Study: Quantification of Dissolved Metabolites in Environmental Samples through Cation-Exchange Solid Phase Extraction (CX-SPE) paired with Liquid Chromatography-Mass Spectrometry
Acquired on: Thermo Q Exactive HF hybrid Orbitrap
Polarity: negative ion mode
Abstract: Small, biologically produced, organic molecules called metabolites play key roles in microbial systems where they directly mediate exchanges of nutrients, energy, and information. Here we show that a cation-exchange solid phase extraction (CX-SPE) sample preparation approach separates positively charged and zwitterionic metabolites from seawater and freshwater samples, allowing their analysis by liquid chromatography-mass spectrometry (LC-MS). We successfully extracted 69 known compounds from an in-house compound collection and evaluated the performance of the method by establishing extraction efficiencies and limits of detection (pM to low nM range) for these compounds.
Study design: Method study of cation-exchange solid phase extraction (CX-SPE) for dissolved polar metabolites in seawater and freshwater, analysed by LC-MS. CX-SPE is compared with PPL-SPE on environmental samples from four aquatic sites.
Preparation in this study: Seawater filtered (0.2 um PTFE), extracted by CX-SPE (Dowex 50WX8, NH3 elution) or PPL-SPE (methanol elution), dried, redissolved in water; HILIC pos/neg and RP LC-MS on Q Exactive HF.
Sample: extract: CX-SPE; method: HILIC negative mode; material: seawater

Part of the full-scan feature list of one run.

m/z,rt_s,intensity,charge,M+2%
299.928,410,1.3e5,-,-
61.036,410,1.2e5,-,-
634.083,410,1.1e5,-,-
136.891,410,6.3e4,-,-
121.051,411,3.5e5,-,-
68.013,411,3.4e5,-,-
148.051,411,3.3e5,-,-
82.029,411,3.3e5,-,-
66.009,411,2.6e5,-,-
65.997,411,2.3e5,-,-
138.066,411,2.2e5,-,-
107.024,411,2.0e5,-,-
90.009,411,1.8e5,-,-
116.024,411,1.8e5,-,-
146.072,411,1.8e5,-,-
134.071,411,1.6e5,-,-
67.029,411,1.1e5,-,-
132.867,411,8.8e4,-,-
108.995,411,5.3e4,-,-
190.073,411,5.2e4,-,-
141.001,412,1.7e5,-,-
61.004,412,7.1e4,-,-
112.039,413,5.1e4,-,-
148.952,414,2.1e5,-,-
125.899,414,7.2e4,-,-
107.043,415,2.5e5,-,-
108.019,415,1.2e5,-,-
135.030,415,8.4e4,-,-
213.502,416,2.3e5,-,-
189.981,416,2.0e5,-,-
188.004,416,1.7e5,-,-
258.044,416,1.5e5,-,-
97.040,416,1.3e5,-,-
451.946,416,7.7e4,-,-
206.163,417,8.4e4,-,-
227.130,417,7.7e4,-,-
171.102,417,5.0e4,-,-
170.082,417,4.3e4,-,-
130.086,418,1.9e5,-,-
139.014,418,4.1e4,-,-
119.034,418,1.7e5,-,-
202.991,418,8.3e4,-,-
339.200,418,6.9e4,-,-
183.991,419,1.6e5,-,-
185.056,419,6.2e4,-,-
61.002,421,2.0e5,-,-
161.045,421,1.9e5,-,-
178.010,421,8.6e4,-,-
238.128,421,5.3e4,-,-
241.218,421,4.3e4,-,-
225.089,422,5.3e4,-,-
297.154,422,5.1e4,-,-
214.004,422,4.3e4,-,-
122.035,423,1.2e5,-,-
184.001,423,1.0e5,-,-
157.086,423,4.5e4,-,-
233.155,423,4.1e4,-,-
133.025,424,8.8e4,-,-
229.063,424,6.5e4,-,-
116.034,424,4.6e4,-,-
197.999,425,2.6e5,-,-
215.129,425,1.0e5,-,-
233.012,425,4.7e4,-,-
167.053,426,1.5e5,-,-
112.014,426,5.1e4,-,-
198.501,428,5.2e4,-,-
227.127,428,5.1e4,-,-
107.060,429,8.5e4,-,-
94.962,430,4.7e4,-,-
228.089,430,4.2e4,-,-
111.019,431,1.1e5,-,-
221.154,432,5.5e4,-,-
377.143,433,3.4e5,-,-
167.053,433,1.6e5,-,-
226.010,433,5.2e4,-,-
152.071,433,4.3e4,-,-
242.013,434,1.9e5,-,-
164.035,434,1.4e5,-,-
124.971,434,1.1e5,-,-
123.901,435,1.4e5,-,-
285.271,435,4.1e4,-,-
210.078,436,6.3e4,-,-
228.033,436,5.1e4,-,-
107.037,436,5.0e4,-,-
191.093,436,4.1e4,-,-
122.035,437,1.3e5,-,-
212.130,437,7.0e4,-,-
104.024,437,6.6e4,-,-
310.130,437,4.5e4,-,-
76.987,437,4.3e4,-,-
160.051,438,7.2e4,-,-
61.996,439,3.0e5,-,-
203.489,439,1.1e5,-,-
155.009,439,1.1e5,-,-
180.992,439,8.4e4,-,-
199.097,439,6.0e4,-,-
166.017,440,1.2e5,-,-
184.109,440,7.6e4,-,-
339.905,440,7.6e4,-,-
194.994,441,6.8e4,-,-
